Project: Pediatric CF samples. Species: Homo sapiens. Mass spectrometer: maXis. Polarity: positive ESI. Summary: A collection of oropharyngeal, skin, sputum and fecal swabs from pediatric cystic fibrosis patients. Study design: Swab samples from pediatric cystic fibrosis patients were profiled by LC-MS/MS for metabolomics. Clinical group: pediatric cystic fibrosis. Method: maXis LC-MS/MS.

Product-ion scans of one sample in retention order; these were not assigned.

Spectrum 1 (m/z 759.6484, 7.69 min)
strong (>30%): 299.2545 445.2315
medium (5-30%): 133.0834 300.2595 389.1632 423.3596 441.3728 446.2361
weak (<5%): 203.1765 281.2435

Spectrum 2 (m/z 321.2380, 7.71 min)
strong (>30%): 89.0179
medium (5-30%): 99.0087 110.9727 116.9791 117.0157 145.0831 148.1802 166.0092 200.1252 321.2383

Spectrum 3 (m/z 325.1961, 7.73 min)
strong (>30%): 186.2188 325.1949
medium (5-30%): 151.0235 163.1060 184.2048 187.2214 227.1356 269.1331 306.2737
weak (<5%): 270.1313

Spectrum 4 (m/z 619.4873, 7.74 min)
strong (>30%): 321.2375 325.1960
medium (5-30%): 145.0824 303.2140 322.2405 357.2458
weak (<5%): 201.1458 323.2435

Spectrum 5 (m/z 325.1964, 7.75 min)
strong (>30%): 186.2179
medium (5-30%): 107.0458 184.2050 325.1942
weak (<5%): 100.0057 134.1056 163.1146 165.0067 187.2206 269.1312

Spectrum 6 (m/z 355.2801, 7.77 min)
strong (>30%): 355.2807
medium (5-30%): 321.2260
weak (<5%): 95.0786 109.0943 123.1148 161.0616 223.1075 237.1438 338.3344 339.2393

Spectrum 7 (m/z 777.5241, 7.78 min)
strong (>30%): 355.2796 445.2301
medium (5-30%): 356.2834 446.2331
weak (<5%): 389.1666 447.2386

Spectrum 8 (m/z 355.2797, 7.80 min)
strong (>30%): 355.2783
medium (5-30%): 337.1991
weak (<5%): 81.0632 93.0648 105.0928 108.0851 146.9890 247.1635 262.2480 339.2337

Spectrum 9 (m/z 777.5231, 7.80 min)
strong (>30%): 355.2796 445.2305
medium (5-30%): 356.2837 446.2353
weak (<5%): 389.1684 447.2366

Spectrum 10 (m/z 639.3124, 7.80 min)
strong (>30%): 325.1955 337.1022
medium (5-30%): 326.1993 338.1051
weak (<5%): 339.1057 343.2186 637.4153

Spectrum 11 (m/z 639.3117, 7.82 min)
strong (>30%): 325.1964 337.1021
medium (5-30%): 326.2008 338.1047 343.2167
weak (<5%): 339.1066 355.2123

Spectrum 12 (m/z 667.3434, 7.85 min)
strong (>30%): 325.1950 365.1347
medium (5-30%): 326.2001 355.2800 366.1375 367.1395 664.4674
weak (<5%): 311.2553 663.4636 665.4603

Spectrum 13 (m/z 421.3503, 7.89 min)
strong (>30%): 152.9911 162.9749 180.9864
medium (5-30%): 107.9885 134.9804 141.1624 165.0493 195.1140 198.9952 339.2227

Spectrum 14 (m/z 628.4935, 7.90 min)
strong (>30%): 325.1956 337.1021
medium (5-30%): 133.0823 149.0570 177.1079 261.1063 311.2548 338.1054 395.3632 413.3743

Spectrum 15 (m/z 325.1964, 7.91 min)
strong (>30%): 186.2184
medium (5-30%): 184.2013 187.2173
weak (<5%): 132.0523 133.1025 137.0931 156.9899 161.0318 185.2118 201.1538

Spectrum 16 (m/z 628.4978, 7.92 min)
strong (>30%): 133.0825 149.0572 261.1061 311.2526 325.1977 337.1014 409.1232
medium (5-30%): 163.0715 338.1044 507.1938

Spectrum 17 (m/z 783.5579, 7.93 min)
strong (>30%): 355.2805
medium (5-30%): 184.0720 356.2832 451.2644 452.2692

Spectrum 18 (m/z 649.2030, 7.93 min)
strong (>30%): 337.1026 649.2023
medium (5-30%): 149.0566 338.1059
weak (<5%): 133.0836 163.0694 355.2793 365.1349 527.1664 647.4101

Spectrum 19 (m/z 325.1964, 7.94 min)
strong (>30%): 186.2177
medium (5-30%): 184.2018 187.2206
weak (<5%): 79.0484 95.0457 119.0832 153.0847 185.2044 225.1021 325.1985

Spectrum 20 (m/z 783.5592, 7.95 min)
strong (>30%): 184.0700 355.2806 497.2712 498.2735
medium (5-30%): 133.0814 356.2827 399.3062 445.2356 451.2647 452.2680

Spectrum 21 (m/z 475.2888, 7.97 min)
strong (>30%): 123.0032 141.0141 159.0256 169.0108 187.0197
medium (5-30%): 113.0182 151.0003 170.0096 197.0063 215.0149

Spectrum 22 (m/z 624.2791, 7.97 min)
strong (>30%): 163.0721 337.1021
medium (5-30%): 105.0285 164.0757 177.1113 311.2523 325.1951 338.1039 411.3594 429.3685

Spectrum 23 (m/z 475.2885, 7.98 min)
strong (>30%): 123.0029 141.0143 159.0259 169.0099 187.0210
medium (5-30%): 142.0156 170.0105 171.0127 197.0042 215.0194

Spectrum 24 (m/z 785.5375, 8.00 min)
strong (>30%): 184.0697 497.2722
medium (5-30%): 268.1635 283.2555 498.2715
weak (<5%): 191.1013 405.3408 499.2801 550.3339 781.5029

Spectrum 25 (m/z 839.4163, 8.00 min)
strong (>30%): 497.2695
medium (5-30%): 184.0702 365.1338 366.1386 498.2727 499.2758 819.5883
weak (<5%): 445.2318 450.2555 514.2747

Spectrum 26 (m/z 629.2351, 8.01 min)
strong (>30%): 261.1069 409.1227 629.2346
medium (5-30%): 133.0811 325.1952 410.1254 507.1970
weak (<5%): 189.0114 262.1122 337.0996

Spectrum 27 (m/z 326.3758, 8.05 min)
strong (>30%): 186.2189 326.3737
medium (5-30%): 184.2021 187.2209
weak (<5%): 105.0703 107.0456 107.0800 201.1384 205.0939 215.0200

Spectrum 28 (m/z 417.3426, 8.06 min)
strong (>30%): 417.3430
medium (5-30%): 108.0830 119.0434 119.0843 123.1128 124.0808 142.1182 179.0323 182.1032 256.2187

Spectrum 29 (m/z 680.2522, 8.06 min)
strong (>30%): 337.1028 365.1336
medium (5-30%): 338.1061 366.1361 677.4764 678.4875
weak (<5%): 367.1425

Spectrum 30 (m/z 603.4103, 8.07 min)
strong (>30%): 365.1354
medium (5-30%): 133.0818 163.0719 165.0958 177.1071 261.1099 262.1061 366.1288 601.4101 603.4095

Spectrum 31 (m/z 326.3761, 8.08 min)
strong (>30%): 186.2195 326.3748
medium (5-30%): 184.2053 187.2175
weak (<5%): 95.0820 113.0266 119.0863 135.1132 190.9736 287.1746

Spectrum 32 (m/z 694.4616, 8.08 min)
strong (>30%): 184.0697
medium (5-30%): 117.0851 133.0816 177.1094 283.2597 284.2653 355.2769 365.1271 366.1395 691.4704

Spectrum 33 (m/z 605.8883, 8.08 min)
strong (>30%): 163.0732 165.0880 365.1338 366.1339
medium (5-30%): 337.1101 393.3200 444.3585 477.2041 597.3732 603.4030

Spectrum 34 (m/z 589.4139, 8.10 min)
strong (>30%): 409.3453 410.3497
medium (5-30%): 124.9987 135.1152 311.2597 313.2150 333.2800 337.0978 411.3525 586.3743

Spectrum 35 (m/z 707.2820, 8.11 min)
strong (>30%): 365.1330
medium (5-30%): 337.1021 366.1351 407.1778 569.3090 704.4565 705.4305 705.4603
weak (<5%): 367.1423 703.4380

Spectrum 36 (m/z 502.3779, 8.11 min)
strong (>30%): 499.3749 500.3811 502.3774
medium (5-30%): 273.1759
weak (<5%): 99.0400 111.0632 125.0655 227.1567 275.1652 485.3297

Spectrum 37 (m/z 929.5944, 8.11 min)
strong (>30%): 337.1053 929.6025
medium (5-30%): 335.2545 338.1065 365.1339 395.3635 499.3790 500.3725 908.6230 927.4629

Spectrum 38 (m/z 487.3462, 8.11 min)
strong (>30%): 423.3214 469.3289
medium (5-30%): 125.0000 278.2240 285.1878 381.3094 424.3273 470.3290 485.3294 485.3799

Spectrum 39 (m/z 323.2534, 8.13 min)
strong (>30%): 186.2190 303.1841
medium (5-30%): 136.9935 137.1186 168.1595 178.0825 237.2023 261.2523 287.1653 309.2741

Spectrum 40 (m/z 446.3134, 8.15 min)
strong (>30%): 125.0925 151.0715 179.0678 197.0790 225.0730
medium (5-30%): 107.0791 135.0760 165.0504 207.0627 226.0756

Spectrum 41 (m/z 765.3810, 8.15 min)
strong (>30%): 337.1037 451.2638
medium (5-30%): 338.1043 452.2690
weak (<5%): 449.2545 453.2729 763.4374

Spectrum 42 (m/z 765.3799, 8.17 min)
strong (>30%): 337.1024 451.2655
medium (5-30%): 338.1044 452.2679
weak (<5%): 453.2733

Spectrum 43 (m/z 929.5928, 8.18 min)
strong (>30%): 927.4527 929.5908
medium (5-30%): 337.1040 365.1349 459.2634 499.3700 587.2914 631.4028 908.6132 927.5612

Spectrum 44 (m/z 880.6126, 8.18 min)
strong (>30%): 337.1023 451.2626 863.5901 864.5897
medium (5-30%): 141.1607 452.2748 453.2863 563.2781 567.3196 876.5804

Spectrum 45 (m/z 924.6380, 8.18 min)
strong (>30%): 922.0095
medium (5-30%): 907.6091 908.6098 923.0171
weak (<5%): 133.0814 141.1623 229.2161 273.2450 451.2625 499.3751

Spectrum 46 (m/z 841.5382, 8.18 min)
strong (>30%): 841.5388
medium (5-30%): 184.0731 365.1358 369.2930 411.2664 449.2857 495.2494 496.2632 497.3559 781.3961

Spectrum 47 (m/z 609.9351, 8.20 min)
strong (>30%): 117.0881 175.1316 283.2628 395.3660 608.3777
medium (5-30%): 99.0781 177.1080 233.1736 291.2127 447.3050

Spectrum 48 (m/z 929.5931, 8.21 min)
strong (>30%): 929.5895
medium (5-30%): 337.1027 365.1338 419.2433 497.2751 499.3651 501.8763 907.5973 908.6111 927.4548

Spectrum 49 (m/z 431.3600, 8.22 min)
strong (>30%): 431.3595
medium (5-30%): 119.0851 121.0975 143.0809 145.0958 151.0707 163.1134 169.0887 197.1259 215.1383

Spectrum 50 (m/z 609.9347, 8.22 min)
strong (>30%): 117.0904 175.1300 233.1728 283.2596 300.2716 365.1357 395.3656 411.3529 412.3631 608.3741

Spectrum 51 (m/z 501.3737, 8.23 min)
strong (>30%): 501.3753
medium (5-30%): 499.3749
weak (<5%): 121.0618 137.0969 151.0707 163.1095 244.9035 332.2612 333.2784 387.2399

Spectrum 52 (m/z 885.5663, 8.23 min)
strong (>30%): 885.5706
medium (5-30%): 133.0834 411.3672 431.3445 471.3213 503.2944 567.3508 631.4323 864.5908 883.5421

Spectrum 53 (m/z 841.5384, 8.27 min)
strong (>30%): 841.5388
medium (5-30%): 184.0695 365.1362 367.1946 411.3594 419.3522 495.2507 496.2528 527.2839 781.3934

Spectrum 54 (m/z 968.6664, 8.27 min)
strong (>30%): 951.6387 952.6420
medium (5-30%): 117.0875 133.0871 229.2128 273.2405 411.3675 412.3663 591.3530 953.6365

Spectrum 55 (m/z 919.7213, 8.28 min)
strong (>30%): 411.3622
medium (5-30%): 163.0708 412.3628 429.3690 591.4163 592.4211 907.6153
weak (<5%): 413.3812 456.5009 496.2628

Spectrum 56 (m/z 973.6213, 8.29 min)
strong (>30%): 973.6180
medium (5-30%): 229.2141 411.3560 429.3751 465.5114 497.3473 515.3171 951.6702 952.6429 953.6559

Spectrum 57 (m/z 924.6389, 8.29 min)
strong (>30%): 922.0112
medium (5-30%): 337.1010 907.6124 908.6127 923.0106
weak (<5%): 133.0809 141.1603 177.1039 518.4391 922.5601

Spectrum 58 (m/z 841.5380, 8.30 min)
strong (>30%): 841.5416
medium (5-30%): 89.0579 131.0659 149.1283 365.1312 366.1393 411.3613 431.3631 471.3190 495.2524

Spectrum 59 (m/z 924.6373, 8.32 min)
strong (>30%): 922.0087
medium (5-30%): 907.6074 908.6129 923.0085
weak (<5%): 141.1619 337.1049 909.6184 909.6531 922.5614 922.6180

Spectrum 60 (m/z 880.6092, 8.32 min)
strong (>30%): 863.5794
medium (5-30%): 133.0832 213.0451 273.2379 309.2708 337.1067 495.2666 535.2894 864.5906 878.5580

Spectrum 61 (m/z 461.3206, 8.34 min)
strong (>30%): 461.3208
medium (5-30%): 109.0975 119.0835 135.1115 137.1295 141.0717 199.1457 211.1468 229.1207 339.3110

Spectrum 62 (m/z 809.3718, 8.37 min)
strong (>30%): 184.0714 337.1013 495.2536
medium (5-30%): 265.1697 338.1129 393.1873 496.2580 497.2739 807.4962 807.5444

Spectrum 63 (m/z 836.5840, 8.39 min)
strong (>30%): 184.0709 365.1332 495.2580 496.2588 819.5491 820.5648
medium (5-30%): 365.1898 366.1282 497.2716 679.3895

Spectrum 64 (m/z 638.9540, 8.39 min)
strong (>30%): 325.1961 337.1023 338.1039
medium (5-30%): 117.0852 133.0801 175.1297 233.1722 309.2736 326.2007 637.4380

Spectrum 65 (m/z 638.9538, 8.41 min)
strong (>30%): 175.1302 325.1957 337.1021
medium (5-30%): 117.0871 133.0793 233.1706 291.2126 326.2002 338.1052 368.2682

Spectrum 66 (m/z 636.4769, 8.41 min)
strong (>30%): 325.1966 337.1014
medium (5-30%): 117.0879 133.0783 175.1301 233.1706 338.1072 389.2478 633.4370 634.4373

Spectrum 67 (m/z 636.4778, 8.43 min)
strong (>30%): 325.1956 337.1022
medium (5-30%): 117.0880 133.0779 157.0993 175.1305 233.1739 291.2097 338.1048 389.2473

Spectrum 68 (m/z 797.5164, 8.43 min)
strong (>30%): 184.0686 797.5100
medium (5-30%): 133.0823 262.2519 265.1068 337.1032 457.3744 458.3861 479.3503 483.3795

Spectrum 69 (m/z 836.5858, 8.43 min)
strong (>30%): 365.1318 819.5607 820.5577
medium (5-30%): 141.1584 177.1117 184.0694 459.2736 495.2546 496.2620 833.5203

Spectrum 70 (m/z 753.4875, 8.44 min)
strong (>30%): 753.4897
medium (5-30%): 133.0861 151.1089 285.2163 295.2328 324.0843 337.1016 367.1140 401.2921 751.4760

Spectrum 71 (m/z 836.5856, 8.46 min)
strong (>30%): 601.3099 819.5576 820.5585
medium (5-30%): 133.0828 365.1342 497.2807 503.2972 523.2864 833.5275 834.5558

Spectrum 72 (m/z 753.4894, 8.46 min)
strong (>30%): 753.4904
medium (5-30%): 184.0708 265.0985 265.1353 323.0797 324.0873 360.6874 367.1120 657.3634 693.3364

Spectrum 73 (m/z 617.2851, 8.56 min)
strong (>30%): 269.1313 337.1039 371.1530 431.1110 561.2401 614.4069 615.4256
medium (5-30%): 133.0852 321.2216 335.1688

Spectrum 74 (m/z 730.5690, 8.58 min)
strong (>30%): 133.0833 155.0036 177.1097 184.0760 337.1023 419.3629 455.2128 613.4057 728.4636 728.4973

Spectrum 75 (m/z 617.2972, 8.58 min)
strong (>30%): 614.4119 615.4127 617.3037
medium (5-30%): 317.1693 321.2292 337.1028 431.1078 459.2747 487.1705 561.2406

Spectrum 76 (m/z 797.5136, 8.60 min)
strong (>30%): 337.1026 481.2761 483.3818 485.3577 797.5106
medium (5-30%): 184.0705 338.1069 482.2821 484.3827 486.3623

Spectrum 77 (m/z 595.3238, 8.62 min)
strong (>30%): 180.9864 262.9928
medium (5-30%): 99.0027 162.9747 198.9967 219.0020 234.9975 237.0465 244.9861 375.1239

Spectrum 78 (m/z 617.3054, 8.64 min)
strong (>30%): 269.1320 315.0946 617.3036
medium (5-30%): 179.0634 259.0273 316.0964 333.1042 389.1686 561.2373 615.4460

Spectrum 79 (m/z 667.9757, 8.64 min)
strong (>30%): 117.0875 175.1274 233.1718 325.1968 337.1018 338.1093 365.1335 665.4349 666.4380
medium (5-30%): 563.3804

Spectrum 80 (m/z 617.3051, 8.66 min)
strong (>30%): 269.1331 315.0936 617.3054
medium (5-30%): 179.0643 259.0335 331.0865 389.1692 487.1674 543.2286 561.2435

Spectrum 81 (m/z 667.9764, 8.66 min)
strong (>30%): 117.0858 175.1308 233.1711 325.2031 347.2538 365.1342 665.4322 666.4312
medium (5-30%): 133.0816 337.0969

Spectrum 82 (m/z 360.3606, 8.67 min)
strong (>30%): 105.0293 163.0704
medium (5-30%): 91.0468 164.0757 268.3009 360.3575
weak (<5%): 70.0280 104.0509 106.0335 155.0848

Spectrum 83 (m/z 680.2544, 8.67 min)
strong (>30%): 337.1034 365.1339
medium (5-30%): 338.1072 366.1372

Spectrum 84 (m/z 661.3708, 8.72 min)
strong (>30%): 337.1019
medium (5-30%): 338.1051 347.2554 348.2558
weak (<5%): 163.0750 333.1607 349.2639 447.2872 563.3750 659.4524

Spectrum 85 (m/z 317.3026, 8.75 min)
strong (>30%): 105.0287 149.0553
medium (5-30%): 77.0337 89.0194 105.0940 106.0326 117.0675 138.1010 150.0584 151.0651

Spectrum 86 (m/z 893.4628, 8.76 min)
strong (>30%): 551.3155 552.3258
medium (5-30%): 469.3280 553.3219 877.5977 878.6114 889.5500 889.6140 890.5648 891.5834

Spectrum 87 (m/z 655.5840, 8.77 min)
strong (>30%): 309.2762 310.2800 337.1015
medium (5-30%): 338.1065 339.1083 339.2835
weak (<5%): 311.2824 340.2873 351.2210 653.4564

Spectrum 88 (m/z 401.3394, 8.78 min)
strong (>30%): 137.0558 177.0872
medium (5-30%): 109.0622 121.0625 131.0836 151.0732 163.0724 191.1044
weak (<5%): 93.0676 149.0894

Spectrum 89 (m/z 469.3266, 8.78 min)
strong (>30%): 187.0318
medium (5-30%): 89.0535 141.0506 147.1136 149.0553 149.1304 183.1152 188.0334 188.0677 469.3253

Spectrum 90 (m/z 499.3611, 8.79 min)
strong (>30%): 499.3576
medium (5-30%): 497.3564
weak (<5%): 139.0073 176.0726 186.0957 261.1098 280.1191 284.2627 465.3177 497.2688

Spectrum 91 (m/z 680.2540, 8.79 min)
strong (>30%): 337.1028 365.1335
medium (5-30%): 338.1049 366.1350
weak (<5%): 367.1412

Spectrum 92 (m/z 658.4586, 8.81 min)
strong (>30%): 247.2381 265.2495 311.2921
medium (5-30%): 121.0978 135.1126 149.1287 248.2438 266.2564 312.2953 658.4557

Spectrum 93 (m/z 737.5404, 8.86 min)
strong (>30%): 308.0893 351.2850 409.2871
medium (5-30%): 80.9429 165.0882 179.0460 407.2722 409.2431 411.2919 735.4912

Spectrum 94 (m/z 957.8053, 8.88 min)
strong (>30%): 301.2056 302.2105 351.2827
medium (5-30%): 337.0984 352.2881 391.3339 487.3755 492.3566 735.4532 955.6035

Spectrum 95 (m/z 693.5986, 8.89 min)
strong (>30%): 351.2830 365.1347 365.3003
medium (5-30%): 117.0877 352.2897 366.1363 366.3039
weak (<5%): 363.2824 367.2809 691.4474

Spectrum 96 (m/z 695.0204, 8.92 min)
strong (>30%): 351.2842 365.1336
medium (5-30%): 117.0886 175.1293 233.1712 291.2104 352.2894 365.3012 366.1400 367.2702

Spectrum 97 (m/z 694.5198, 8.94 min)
strong (>30%): 365.1340
medium (5-30%): 117.0868 175.1308 233.1714 351.2819 365.2982 366.1367 366.3024
weak (<5%): 337.1024 679.4648

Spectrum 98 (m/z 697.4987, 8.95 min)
strong (>30%): 117.0859 175.1289 233.1700 365.1350 366.1364 423.1303
medium (5-30%): 186.1197 367.1465 389.2482 621.4100

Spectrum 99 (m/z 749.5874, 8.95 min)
strong (>30%): 421.2900
medium (5-30%): 184.0695 337.1001 349.2700 351.2851 418.3218 422.2928 423.3040 568.4549 747.4583

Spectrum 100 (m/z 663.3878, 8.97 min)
strong (>30%): 337.1017
medium (5-30%): 334.3087 338.1059 349.2683
weak (<5%): 335.3050 339.1098 350.2733

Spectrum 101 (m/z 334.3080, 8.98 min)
strong (>30%): 105.0290 149.0556
medium (5-30%): 91.0788 106.0331 109.0315 112.0698 126.0858 147.1037 148.1396 261.2516

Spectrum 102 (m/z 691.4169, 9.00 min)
strong (>30%): 365.1338
medium (5-30%): 349.2690 366.1371
weak (<5%): 350.2744 365.2413 367.1387

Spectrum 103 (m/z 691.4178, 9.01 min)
strong (>30%): 365.1342
medium (5-30%): 349.2693 366.1367
weak (<5%): 350.2712 367.1432 689.4977

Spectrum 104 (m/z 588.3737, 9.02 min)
strong (>30%): 209.0033 237.0012 255.0117 261.1083
medium (5-30%): 190.9947 262.1144 263.1200 349.2729 585.4839 586.4847

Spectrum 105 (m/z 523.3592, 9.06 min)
strong (>30%): 523.3570
medium (5-30%): 195.1371 350.3712 521.3345 521.3871
weak (<5%): 93.0650 109.0525 176.1109 190.1138 241.2076

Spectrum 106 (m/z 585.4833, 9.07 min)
strong (>30%): 585.4849
medium (5-30%): 109.0956 127.0787 209.0032 236.9993 261.1057 282.2789 303.2248 305.2430 583.4196

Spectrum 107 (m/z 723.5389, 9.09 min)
strong (>30%): 175.1284 233.1718 721.3724
medium (5-30%): 117.0869 184.0717 186.1214 291.2173 309.2181 349.2648 465.3400

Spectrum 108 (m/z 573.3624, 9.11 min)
strong (>30%): 257.0258
medium (5-30%): 165.0142 183.0262 211.0186 239.0167 258.0297 365.1402 571.3965
weak (<5%): 275.0390 313.0971

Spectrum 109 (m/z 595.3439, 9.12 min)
strong (>30%): 595.3436
medium (5-30%): 539.2787
weak (<5%): 183.0254 257.0287 258.0323 259.0294 465.2088 483.2197 521.2745 540.2877

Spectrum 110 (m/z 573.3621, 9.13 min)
strong (>30%): 171.0253 257.0261
medium (5-30%): 139.0352 165.0144 167.0315 183.0286 211.0212 239.0169 243.0107 258.0302

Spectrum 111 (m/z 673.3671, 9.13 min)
strong (>30%): 407.2019 673.3678
medium (5-30%): 279.1221 317.1696 339.0387 349.2676 350.2711 408.2060 499.2448 617.3113

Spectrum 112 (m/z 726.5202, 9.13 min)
strong (>30%): 117.0875 175.1299 186.1225 233.1739 291.2147 349.2563
medium (5-30%): 211.0459 389.2469 447.2918 563.3767

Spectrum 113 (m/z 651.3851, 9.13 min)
strong (>30%): 278.9883 337.1028
medium (5-30%): 207.0042 250.9938 296.9979 325.2002 335.0516 338.1062 353.0588 409.1251

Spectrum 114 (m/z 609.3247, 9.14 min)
strong (>30%): 327.2254 607.3453 609.3199
medium (5-30%): 283.2553 307.2617 497.2010 551.2817 552.2933 553.2642 554.2668

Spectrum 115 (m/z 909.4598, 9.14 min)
strong (>30%): 595.3437 596.3468
medium (5-30%): 581.3293 582.3305
weak (<5%): 337.0995 505.3051 593.3258 594.3322 597.3505 907.5557

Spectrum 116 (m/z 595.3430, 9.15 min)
strong (>30%): 595.3425
medium (5-30%): 465.2079 537.2698 539.2795 593.3257
weak (<5%): 257.0235 258.0322 463.1915 466.2121 540.2817

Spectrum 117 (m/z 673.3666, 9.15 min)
strong (>30%): 407.2033 673.3647
medium (5-30%): 251.1263 279.1209 305.0664 349.2706 408.2052 617.3074
weak (<5%): 205.0447 323.0715

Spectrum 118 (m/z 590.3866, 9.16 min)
strong (>30%): 209.0050 237.0010 257.0254
medium (5-30%): 165.0135 183.0256 211.0187 239.0152 255.0095 258.0330 537.2640
